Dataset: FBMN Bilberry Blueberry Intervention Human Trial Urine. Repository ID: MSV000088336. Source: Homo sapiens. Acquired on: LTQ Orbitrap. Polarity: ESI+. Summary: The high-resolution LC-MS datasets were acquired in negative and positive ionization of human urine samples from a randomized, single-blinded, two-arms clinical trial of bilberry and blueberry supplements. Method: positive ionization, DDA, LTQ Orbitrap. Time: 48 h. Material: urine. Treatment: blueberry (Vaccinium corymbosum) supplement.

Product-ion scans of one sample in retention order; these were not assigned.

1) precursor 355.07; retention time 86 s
- MAJOR: 222.04; 223.03; 285.01
- MODERATE: 85.34; 92.28; 92.30; 92.31; 92.33; 92.38; 92.41; 128.92; 143.03; 191.76; 192.57; 192.72; 200.53; 204.03; 239.54; 267.00; 268.98; 283.68; 341.37

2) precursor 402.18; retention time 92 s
- MAJOR: 226.14
- MODERATE: 120.18; 143.03; 191.76; 192.45; 192.47; 200.53; 239.54; 262.76; 283.68; 341.36; 343.19
- MINOR: 128.85; 128.91; 192.41; 192.44; 192.53; 192.55; 192.59; 192.67; 207.61; 348.95

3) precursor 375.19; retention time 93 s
- MAJOR: 242.15; 283.68; 341.37
- MODERATE: 92.24; 92.25; 92.26; 92.29; 92.30; 120.18; 143.03; 191.76; 192.43; 192.45; 192.52; 192.59; 192.64; 192.72; 199.11; 200.53; 225.12; 239.54; 262.74

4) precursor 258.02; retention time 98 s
- MAJOR: 168.01
- MODERATE: 69.31; 69.34; 70.92; 75.99; 85.34; 92.28; 115.11; 120.18; 128.88; 128.92; 128.96; 143.03; 156.97; 191.76; 192.50; 199.98; 200.53; 240.04
- MINOR: 122.87; 151.89; 170.10

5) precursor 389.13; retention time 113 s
- MAJOR: 173.04; 316.11
- MODERATE: 251.08; 283.68; 298.10; 341.34
- MINOR: 120.18; 191.76; 276.17; 372.10

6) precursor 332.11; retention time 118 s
- MAJOR: 156.05; 190.99
- MODERATE: 85.34; 92.24; 92.28; 92.33; 108.04; 120.19; 128.87; 128.93; 143.03; 190.86; 190.91; 192.47; 192.62; 200.53; 239.54; 262.75; 283.68; 284.09; 307.68; 318.30

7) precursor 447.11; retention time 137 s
- MAJOR: 271.08; 283.68; 341.39
- MODERATE: 120.19; 128.90; 128.95; 143.03; 191.76; 192.53; 192.56; 192.58; 192.61; 192.67; 192.72; 192.75; 200.53; 239.54; 253.07; 307.67; 343.17; 353.20; 431.09

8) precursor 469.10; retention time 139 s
- MAJOR: 293.06
- MODERATE: 120.19; 128.94; 143.03; 191.76; 192.65; 200.53; 239.54; 262.75; 283.68; 341.37; 343.18; 467.10
- MINOR: 128.86; 192.47; 192.73; 199.66; 207.60; 275.05; 307.67; 318.19; 348.96

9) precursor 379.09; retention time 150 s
- MAJOR: 203.05
- MODERATE: 92.25; 92.26; 92.28; 92.31; 92.33; 92.36; 120.19; 128.88; 128.93; 143.03; 191.77; 192.51; 192.62; 192.70; 199.02; 200.52; 239.54; 262.74; 283.68; 341.33; 343.18

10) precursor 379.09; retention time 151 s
- MAJOR: 203.05; 341.31
- MODERATE: 92.27; 128.90; 143.03; 163.00; 173.08; 191.77; 192.47; 192.53; 192.61; 199.02; 200.53; 207.60; 262.74; 283.68; 318.35; 343.17; 353.24
- MINOR: 279.22; 318.19; 348.96

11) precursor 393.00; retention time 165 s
- MAJOR: 305.02; 341.32
- MODERATE: 120.19; 128.87; 128.91; 128.93; 128.99; 143.03; 191.76; 192.50; 192.54; 192.58; 192.61; 192.67; 199.66; 200.53; 239.54; 262.75; 283.68; 341.26; 343.19; 349.01

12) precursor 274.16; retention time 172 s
- MAJOR: 69.35; 85.33; 113.06; 215.09
- MODERATE: 69.33; 70.92; 92.32; 120.19; 128.93; 128.98; 131.07; 143.04; 144.10; 191.77; 192.75; 192.83; 200.53; 262.74

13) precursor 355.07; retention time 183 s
- MAJOR: 197.07; 267.00; 285.01; 341.36
- MODERATE: 85.33; 85.34; 92.28; 92.28; 92.30; 92.33; 120.18; 143.02; 191.75; 192.51; 192.60; 192.71; 200.53; 239.52; 262.77; 268.98; 283.68; 343.21

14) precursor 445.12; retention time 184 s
- MAJOR: 283.68; 341.35; 429.09
- MODERATE: 120.18; 128.87; 128.90; 129.01; 129.14; 143.02; 170.98; 173.05; 191.75; 192.48; 192.55; 192.67; 199.66; 200.53; 239.52; 262.74; 341.02; 343.17; 348.93

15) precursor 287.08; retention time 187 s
- MAJOR: 177.07
- MODERATE: 69.31; 69.31; 69.33; 69.33; 69.38; 69.40; 85.33; 92.26; 92.27; 92.30; 92.35; 120.19; 128.90; 143.03; 184.04; 191.76; 192.55; 200.53; 283.68
- MINOR: 128.91; 128.96

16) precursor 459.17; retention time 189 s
- MAJOR: 197.09; 326.13
- MODERATE: 120.19; 128.87; 128.90; 128.94; 143.03; 191.77; 192.51; 192.59; 192.61; 192.67; 200.53; 239.54; 262.75; 283.07; 283.68; 298.14; 307.68; 341.33; 343.18; 441.16

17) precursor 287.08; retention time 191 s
- MAJOR: 177.07
- MODERATE: 69.31; 69.34; 69.40; 85.33; 92.27; 92.31; 128.88; 128.92; 143.03; 191.76; 192.56; 200.53; 262.75; 283.68
- MINOR: 129.01; 278.70

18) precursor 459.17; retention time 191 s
- MAJOR: 197.09; 326.13; 341.33
- MODERATE: 120.18; 128.90; 128.96; 143.03; 191.76; 192.51; 192.60; 192.71; 192.77; 194.03; 200.53; 239.53; 262.75; 283.07; 283.68; 307.67; 318.35; 343.19; 441.16

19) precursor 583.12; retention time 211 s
- MAJOR: 197.07; 283.68; 341.34; 393.13; 572.15
- MODERATE: 191.77; 192.45; 192.49; 192.54; 192.56; 192.61; 192.69; 199.66; 200.53; 239.55; 262.77; 307.69; 341.23; 343.20; 353.22; 467.14; 474.98

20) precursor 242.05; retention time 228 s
- MAJOR: 225.02
- MODERATE: 153.00; 196.05

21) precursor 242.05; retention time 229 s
- MAJOR: 225.02
- MODERATE: 153.00; 196.05

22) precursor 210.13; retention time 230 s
- MAJOR: 192.09; 193.10
- MODERATE: 53.95; 53.96; 53.96; 53.97; 53.98; 54.00; 54.01; 54.02; 54.03; 69.31; 69.33; 69.36; 85.34; 92.30; 120.19; 191.09; 200.53
- MINOR: 54.04; 143.04; 192.53

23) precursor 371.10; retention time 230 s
- MAJOR: 197.08; 283.68; 341.35; 357.07
- MODERATE: 92.26; 92.32; 120.19; 128.86; 128.93; 143.04; 191.77; 192.47; 192.55; 192.68; 192.76; 200.53; 239.55; 252.09; 262.75; 274.19; 307.69; 343.18

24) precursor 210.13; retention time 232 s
- MAJOR: 192.09; 193.10
- MODERATE: 53.94; 53.96; 53.97; 53.98; 54.00; 54.01; 54.02; 54.03; 69.30; 69.32; 69.33; 69.36; 85.33; 92.26; 120.19; 143.04; 191.09; 191.77; 192.54; 200.53

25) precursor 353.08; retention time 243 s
- MAJOR: 179.03; 267.00; 283.68; 285.01; 341.37
- MODERATE: 85.34; 92.26; 92.27; 92.28; 92.31; 92.34; 120.18; 128.87; 143.03; 192.49; 192.57; 192.63; 192.71; 200.53; 207.60; 262.74; 343.17

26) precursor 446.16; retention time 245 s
- MAJOR: 235.10; 283.68; 341.33; 341.36; 430.09
- MODERATE: 120.18; 128.92; 128.94; 128.96; 129.02; 143.03; 191.76; 192.59; 192.60; 192.64; 192.74; 200.53; 239.54; 262.75; 270.12; 341.39; 343.18

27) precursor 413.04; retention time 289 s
- MAJOR: 325.06
- MODERATE: 192.53; 192.60; 192.69; 200.53; 237.07; 239.54; 262.75; 283.68; 341.34; 343.19; 369.05
- MINOR: 120.19; 128.89; 128.93; 128.98; 143.03; 191.77; 192.88; 207.61; 318.49; 353.22

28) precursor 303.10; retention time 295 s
- MAJOR: 257.09; 261.09; 285.09
- MODERATE: 130.05; 215.08; 283.68
- MINOR: 85.34; 92.29; 92.29; 92.30; 92.32; 112.04; 128.92; 128.98; 143.04; 191.77; 200.53

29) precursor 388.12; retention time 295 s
- MAJOR: 177.05; 195.06
- MODERATE: 283.68; 341.37; 353.09; 371.10

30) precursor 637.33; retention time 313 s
- MAJOR: 397.28; 443.29; 591.33
- MODERATE: 314.21; 341.38; 379.27; 461.30; 573.32
- MINOR: 283.68; 467.11; 508.25; 572.13

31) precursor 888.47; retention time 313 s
- MAJOR: 622.35; 640.37; 676.31; 723.40; 741.41; 870.45
- MODERATE: 239.54; 262.75; 283.68; 341.37; 343.18; 467.11; 512.31; 563.23; 572.13; 595.34; 612.37; 658.30; 672.64; 683.95; 852.44; 854.65

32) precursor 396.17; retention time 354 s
- MAJOR: 203.11; 220.14
- MODERATE: 283.68; 341.35; 379.14
- MINOR: 120.20; 128.85; 143.05; 143.11; 191.78; 192.36; 200.53; 343.18

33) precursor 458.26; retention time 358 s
- MAJOR: 301.22; 335.20; 440.25
- MODERATE: 199.15; 200.53; 223.12; 253.12; 255.14; 261.18; 265.19; 275.20; 283.20; 283.68; 317.19; 319.23; 333.19; 341.37; 351.20; 353.21; 441.23
- MINOR: 191.77; 343.16

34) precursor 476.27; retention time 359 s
- MAJOR: 458.26
- MODERATE: 120.20; 128.80; 128.87; 143.04; 191.78; 192.43; 192.51; 192.56; 200.53; 207.59; 239.56; 283.68; 300.12; 307.70; 341.34; 341.38; 343.16; 467.08
- MINOR: 192.40; 192.47; 262.74

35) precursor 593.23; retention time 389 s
- MAJOR: 292.12; 417.20
- MODERATE: 200.53; 283.68; 291.17; 303.17; 341.38; 343.17; 467.09; 468.15; 572.11
- MINOR: 191.76; 192.41; 192.50; 192.52; 192.57; 192.58; 192.60; 207.60; 239.53; 262.74; 474.92

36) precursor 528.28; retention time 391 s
- MAJOR: 271.20; 299.20; 317.21; 510.29
- MODERATE: 143.03; 191.76; 192.43; 192.48; 192.55; 192.62; 199.66; 200.53; 239.53; 253.19; 262.74; 283.68; 307.67; 334.24; 341.36; 343.17; 352.24; 467.09

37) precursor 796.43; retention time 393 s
- MAJOR: 283.68; 341.34; 520.28; 647.32; 665.33
- MODERATE: 239.54; 262.73; 307.67; 318.24; 343.15; 403.20; 467.07; 474.97; 502.27; 516.28; 534.29; 572.12; 624.01; 637.33; 672.58; 760.40; 778.41

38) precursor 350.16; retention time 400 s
- MAJOR: 207.06; 291.09
- MODERATE: 85.34; 92.24; 92.26; 92.30; 92.35; 120.19; 125.02; 128.85; 128.94; 143.04; 191.77; 192.49; 192.52; 200.53; 239.55; 262.75; 283.68; 332.23; 341.36; 343.18

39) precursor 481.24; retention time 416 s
- MAJOR: 283.68; 305.21; 341.33
- MODERATE: 120.19; 128.79; 128.83; 128.89; 143.03; 191.76; 192.40; 192.44; 192.49; 192.54; 192.56; 192.63; 200.53; 239.54; 262.74; 305.16; 341.37; 343.18; 467.10

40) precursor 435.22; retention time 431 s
- MAJOR: 341.40; 399.20; 417.21
- MODERATE: 120.18; 128.88; 128.98; 143.03; 191.76; 192.50; 192.54; 192.58; 192.69; 192.77; 200.53; 223.17; 239.54; 259.19; 262.76; 283.68; 322.91; 343.19; 381.19

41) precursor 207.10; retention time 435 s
- MAJOR: 151.04
- MODERATE: 53.95; 53.96; 53.97; 53.98; 54.01; 54.02; 54.03; 69.31; 69.34; 69.40; 85.34; 92.27; 92.36; 107.05; 120.18; 128.96; 143.02; 165.05; 192.55; 200.53
- MINOR: 54.06

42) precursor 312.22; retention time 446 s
- MAJOR: 151.11; 253.14
- MODERATE: 85.35; 92.25; 92.28; 92.29; 92.31; 92.36; 92.39; 92.44; 123.12; 128.93; 133.10; 143.02; 169.12; 191.76; 192.46; 192.51; 200.53; 239.53; 262.75; 283.68

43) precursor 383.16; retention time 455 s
- MAJOR: 188.07; 205.10; 337.15; 341.39; 365.15
- MODERATE: 120.19; 128.87; 128.89; 128.99; 143.03; 159.09; 191.77; 192.51; 192.59; 192.71; 200.53; 207.60; 239.55; 262.75; 283.68; 307.68; 343.18

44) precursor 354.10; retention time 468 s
- MAJOR: 275.15; 285.01
- MODERATE: 85.35; 92.30; 92.33; 92.35; 92.38; 92.43; 120.18; 128.94; 143.03; 191.76; 192.60; 192.68; 192.75; 200.53; 239.53; 262.74; 267.00; 283.68; 341.38; 343.17

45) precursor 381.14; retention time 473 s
- MAJOR: 177.05
- MODERATE: 92.27; 92.33; 120.19; 128.86; 143.03; 145.03; 159.09; 191.77; 192.50; 192.58; 192.77; 200.53; 239.55; 262.74; 283.68; 341.39
- MINOR: 128.89; 128.94; 128.98; 307.68; 343.18

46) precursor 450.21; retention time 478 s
- MAJOR: 257.16; 274.18
- MODERATE: 120.19; 137.13; 161.13; 179.14; 191.77; 197.15; 283.68; 341.37; 433.19
- MINOR: 128.88; 128.95; 129.00; 143.03; 192.52; 192.71; 192.79; 200.53; 239.55; 262.73; 432.30

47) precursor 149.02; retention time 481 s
- MAJOR: 53.96; 53.98; 54.00; 69.33; 93.07; 121.10
- MODERATE: 54.01; 54.03; 54.04; 54.05; 54.06; 69.31; 69.36; 85.35; 92.29; 92.39; 107.09; 120.18; 128.94; 131.08; 143.03

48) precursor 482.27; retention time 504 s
- MAJOR: 271.21; 341.41
- MODERATE: 120.18; 128.86; 128.88; 128.93; 143.03; 191.76; 192.48; 192.52; 192.56; 192.59; 192.63; 192.71; 200.53; 239.53; 253.19; 283.68; 341.37; 343.18; 447.24; 467.11

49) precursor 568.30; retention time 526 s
- MAJOR: 347.17
- MODERATE: 191.77; 192.53; 192.61; 231.12; 262.73; 283.68; 341.38; 467.09; 551.27
- MINOR: 192.56; 192.72; 192.80; 200.53; 207.59; 239.54; 343.17; 474.95

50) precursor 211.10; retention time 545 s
- MAJOR: 53.96; 53.98; 53.99; 54.02; 155.03
- MODERATE: 54.01; 54.04; 54.05; 54.07; 69.33; 69.34; 69.36; 69.39; 85.36; 92.38; 143.03; 191.77; 192.79; 200.53

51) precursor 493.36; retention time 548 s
- MAJOR: 448.30
- MODERATE: 128.90; 129.01; 143.04; 173.07; 192.56; 192.70; 192.79; 200.53; 213.67; 262.74; 283.68; 341.39; 343.17; 353.21; 467.10; 474.94; 480.75
- MINOR: 128.93; 129.10; 170.98; 192.89

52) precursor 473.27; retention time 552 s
- MAJOR: 283.68; 341.39; 437.25; 455.26
- MODERATE: 120.18; 128.89; 128.93; 129.02; 143.03; 191.76; 192.59; 192.69; 192.75; 192.82; 199.67; 200.53; 239.53; 297.24; 307.67; 343.19; 419.24; 467.11

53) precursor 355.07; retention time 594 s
- MAJOR: 267.00; 285.01; 341.38
- MODERATE: 85.35; 92.29; 92.30; 92.31; 92.35; 120.18; 128.96; 143.03; 191.76; 192.55; 192.63; 192.74; 200.53; 239.54; 262.76; 268.98; 283.68; 331.30; 343.20

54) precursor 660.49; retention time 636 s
- MAJOR: 341.44; 643.46
- MODERATE: 191.77; 192.57; 192.60; 192.63; 192.69; 192.75; 192.77; 200.53; 207.60; 239.55; 262.75; 283.68; 318.35; 318.52; 343.18; 353.21; 467.11; 474.98; 503.30; 572.13

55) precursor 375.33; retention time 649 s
- MAJOR: 313.24; 341.45
- MODERATE: 92.29; 92.34; 120.19; 128.89; 128.95; 129.05; 143.03; 168.15; 191.77; 192.61; 192.72; 200.53; 207.60; 211.21; 239.55; 262.74; 283.68; 307.69; 343.17; 353.21

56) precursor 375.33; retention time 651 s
- MAJOR: 283.68; 313.24; 341.47
- MODERATE: 92.30; 120.19; 128.91; 128.95; 129.01; 143.04; 191.77; 192.63; 192.74; 192.81; 200.53; 207.61; 211.21; 262.75; 307.69; 318.40; 341.35; 343.19; 353.22

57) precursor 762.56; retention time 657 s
- MAJOR: 745.53
- MODERATE: 199.66; 200.53; 207.61; 239.53; 262.75; 283.68; 287.25; 307.66; 309.19; 318.51; 341.33; 341.43; 341.46; 343.19; 441.52; 467.11; 572.09; 591.36; 672.64; 683.90; 730.87

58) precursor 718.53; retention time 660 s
- MAJOR: 341.43; 701.50
- MODERATE: 191.76; 192.52; 192.60; 192.65; 192.69; 192.72; 200.53; 239.53; 262.75; 283.68; 287.26; 307.66; 343.19; 467.12; 467.26; 474.97; 547.33; 572.10; 672.65; 683.95

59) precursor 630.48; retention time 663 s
- MAJOR: 613.45
- MODERATE: 243.23; 283.68; 287.26; 341.42; 459.28; 467.10; 572.11
- MINOR: 191.76; 192.58; 192.63; 192.70; 200.53; 239.53; 262.75; 343.18; 475.01; 569.43

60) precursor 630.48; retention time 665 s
- MAJOR: 341.40; 613.45
- MODERATE: 192.53; 192.55; 192.59; 192.63; 192.66; 192.70; 192.78; 199.66; 200.53; 207.60; 262.75; 283.68; 341.29; 341.35; 341.46; 341.50; 459.28; 467.11; 480.81; 572.11

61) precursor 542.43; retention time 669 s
- MAJOR: 525.40
- MODERATE: 143.03; 191.76; 192.56; 192.63; 192.75; 200.53; 243.23; 262.75; 283.68; 341.44; 343.18; 371.23; 467.11; 475.00
- MINOR: 192.53; 192.66; 192.72; 192.80; 199.66; 207.60; 239.54

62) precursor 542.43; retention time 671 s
- MAJOR: 283.68; 341.43; 467.09; 525.40
- MODERATE: 143.03; 191.76; 192.55; 192.59; 192.62; 192.65; 192.67; 192.71; 192.75; 192.80; 199.66; 200.53; 207.60; 239.54; 262.74; 343.17; 371.23; 474.96

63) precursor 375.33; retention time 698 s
- MAJOR: 313.24; 341.45
- MODERATE: 92.30; 92.32; 92.34; 92.39; 120.19; 128.90; 128.95; 143.03; 191.77; 192.55; 192.59; 192.67; 192.71; 200.53; 211.21; 239.55; 262.74; 283.68; 341.41; 343.17
